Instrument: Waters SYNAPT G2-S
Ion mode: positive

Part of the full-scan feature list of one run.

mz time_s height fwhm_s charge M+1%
137.980 258 2.9e2 2 - -
137.956 259 2.6e2 4 - -
179.058 259 2.5e2 3 - -
295.087 259 3.4e2 3 - -
200.139 261 3.6e2 3 - -
284.235 261 2.9e2 4 - -
281.099 261 2.3e2 3 - -
139.980 262 3.0e2 1 - -
219.051 262 2.5e2 2 - -
166.952 263 2.8e2 6 - -
134.934 264 2.4e2 1 - -
137.979 265 3.4e2 1 - -
170.971 265 2.4e2 2 - -
197.121 265 2.9e2 1 - -
136.923 265 3.7e2 2 - -
293.105 265 2.6e2 3 - -
122.052 265 2.4e2 1 - -
214.912 266 4.6e2 5 - -
156.034 266 3.5e2 2 - -
200.139 267 3.1e2 2 - -
149.016 267 2.6e2 4 - -
194.114 268 4.3e2 2 - -
295.086 268 3.2e2 2 - -
192.153 268 2.5e2 3 - -
170.091 268 2.6e2 1 - -
193.925 268 2.6e2 1 - -
102.005 269 2.3e2 2 - -
100.949 270 2.7e2 2 - -
183.105 270 3.1e2 2 - -
191.934 270 2.8e2 2 - -
139.981 271 3.0e2 1 - -
217.102 271 5.9e2 2 - -
199.174 272 2.7e2 2 - -
246.857 273 2.8e2 1 - -
84.952 273 5.8e2 3 - -
230.886 273 3.1e2 1 - -
179.057 273 2.4e2 1 - -
194.111 274 4.7e2 3 - -
104.001 275 2.7e2 5 - -
102.005 275 2.7e2 2 - -
139.981 275 2.5e2 1 - -
197.123 275 2.4e2 3 - -
219.050 276 4.2e2 5 - -
192.153 276 3.5e2 1 - -
293.106 276 3.2e2 1 - -
190.927 277 2.5e2 4 - -
139.980 277 2.9e2 4 - -
141.951 279 5.5e2 3 - -
191.136 279 3.9e2 4 - -
413.270 279 2.7e2 5 - -
191.934 280 2.3e2 3 - -
98.953 280 4.3e2 5 - -
295.086 281 3.2e2 3 - -
156.035 282 3.6e2 2 - -
137.980 282 3.6e2 2 - -
219.049 283 3.8e2 2 - -
161.089 283 2.3e2 1 - -
413.268 283 3.8e2 1 - -
156.035 284 3.1e2 2 - -
171.142 284 4.1e2 2 - -
218.103 284 3.2e2 1 - -
183.107 285 2.7e2 1 - -
413.272 285 2.6e2 2 - -
214.912 286 5.2e2 5 - -
102.119 287 2.8e2 1 - -
191.934 287 2.4e2 2 - -
156.036 288 3.3e2 3 - -
230.886 288 3.0e2 2 - -
104.000 288 2.7e2 3 - -
191.138 288 3.7e2 3 - -
193.924 288 2.6e2 3 - -
230.883 290 2.5e2 1 - -
233.073 290 2.4e2 2 - -
104.000 291 3.5e2 2 - -
98.953 291 3.5e2 3 - -
136.924 291 2.7e2 3 - -
219.051 291 4.0e2 3 - -
192.153 292 2.8e2 3 - -
104.001 293 3.7e2 2 - -
72.929 293 5.5e2 9 - -
149.016 293 2.9e2 1 - -
137.957 293 2.4e2 6 - -
199.176 293 3.0e2 2 - -
161.005 294 2.5e2 3 - -
102.005 296 2.4e2 4 - -
136.924 296 3.4e2 3 - -
295.086 297 4.3e2 4 - -
284.234 298 2.8e2 2 - -
218.102 298 3.5e2 2 - -
230.886 300 3.3e2 1 - -
149.016 300 2.8e2 10 - -
156.034 300 3.1e2 4 - -
293.107 300 3.0e2 8 - -
116.967 300 2.6e2 3 - -
233.076 300 2.6e2 1 - -
233.073 300 3.3e2 2 - -
284.235 301 2.8e2 2 - -
144.074 301 2.6e2 1 - -
295.085 301 4.2e2 5 - -
230.885 301 3.4e2 2 - -
183.107 302 3.4e2 2 - -
191.935 302 2.7e2 2 - -
122.052 303 2.5e2 2 - -
104.001 304 2.3e2 4 - -
191.935 304 4.1e2 1 - -
293.108 305 2.9e2 2 - -
171.143 305 3.8e2 1 - -
229.136 306 2.6e2 2 - -
233.070 306 2.3e2 1 - -
293.105 306 3.2e2 2 - -
193.926 306 2.4e2 1 - -
233.075 307 2.5e2 1 - -
141.951 307 5.3e2 2 - -
413.268 308 3.3e2 2 - -
284.235 308 2.4e2 8 - -
102.005 308 3.0e2 1 - -
295.085 309 4.1e2 3 - -
183.107 309 2.8e2 2 - -
173.041 310 2.8e2 2 - -
156.036 310 3.4e2 2 - -
230.883 311 3.1e2 4 - -
177.121 311 3.0e2 3 - -
139.981 311 3.5e2 2 - -
84.952 313 5.5e2 10 - -
295.089 313 3.7e2 4 - -
102.005 313 2.5e2 3 - -
144.073 313 2.5e2 4 - -
191.137 314 4.2e2 4 - -
171.143 314 3.9e2 4 - -
413.270 315 2.7e2 2 - -
199.174 315 2.5e2 2 - -
136.924 316 3.3e2 5 - -
139.980 316 2.9e2 3 - -
149.016 316 2.6e2 1 - -
102.005 316 2.3e2 1 - -
293.107 317 3.5e2 4 - -
104.001 318 3.8e2 3 - -
102.120 318 2.4e2 1 - -
194.111 318 4.9e2 1 - -
281.095 318 2.5e2 2 - -
295.085 319 3.3e2 1 - -
156.034 319 3.1e2 2 - -
183.106 319 3.7e2 1 - -
429.244 319 3.0e2 1 - -
295.087 320 4.3e2 2 - -
195.906 320 3.3e2 1 - -
191.935 320 2.8e2 2 - -
137.980 320 5.1e2 8 - -
214.912 321 5.4e2 2 - -
284.233 322 2.3e2 4 - -
194.112 323 3.7e2 2 - -
281.094 323 2.4e2 2 - -
317.048 323 2.6e2 1 - -
116.968 324 2.4e2 2 - -
284.235 324 2.8e2 1 - -
171.143 326 4.3e2 2 - -
239.144 326 2.5e2 12 - -
229.135 326 2.6e2 1 - -
284.234 327 2.4e2 1 - -
277.101 327 3.6e2 6 - -
190.927 327 2.4e2 4 - -
429.244 327 2.6e2 2 - -
156.036 329 3.1e2 5 - -
191.137 330 4.4e2 8 - -
102.005 331 2.9e2 5 - -
139.981 331 2.9e2 3 - -
122.052 331 2.9e2 3 - -
177.121 331 2.6e2 3 - -
144.073 332 2.8e2 6 - -
191.935 332 2.6e2 6 - -
413.270 332 2.6e2 2 - -
173.072 333 5.1e2 2 - -
190.927 333 2.7e2 3 - -
413.267 334 3.1e2 2 - -
149.016 334 2.8e2 2 - -
163.031 335 3.0e2 1 - -
140.062 335 2.3e2 2 - -
151.915 335 2.3e2 1 - -
197.125 336 3.6e2 1 - -
136.924 336 3.7e2 1 - -
137.980 336 5.3e2 2 - -
230.883 336 2.7e2 2 - -
193.924 336 2.5e2 1 - -
139.981 337 3.0e2 4 - -
161.090 337 2.7e2 2 - -
317.047 337 2.4e2 2 - -
170.089 338 2.5e2 2 - -
104.001 338 3.5e2 3 - -
195.905 339 2.9e2 2 - -
104.001 339 2.5e2 2 - -
171.142 341 3.8e2 4 - -
170.971 341 2.3e2 2 - -
102.005 341 3.6e2 1 - -
413.270 341 3.1e2 2 - -
293.107 342 3.6e2 1 - -
230.885 342 3.1e2 3 - -
156.035 342 2.9e2 2 - -
199.175 342 2.3e2 1 - -
191.935 342 2.8e2 1 - -
191.136 342 4.5e2 2 - -
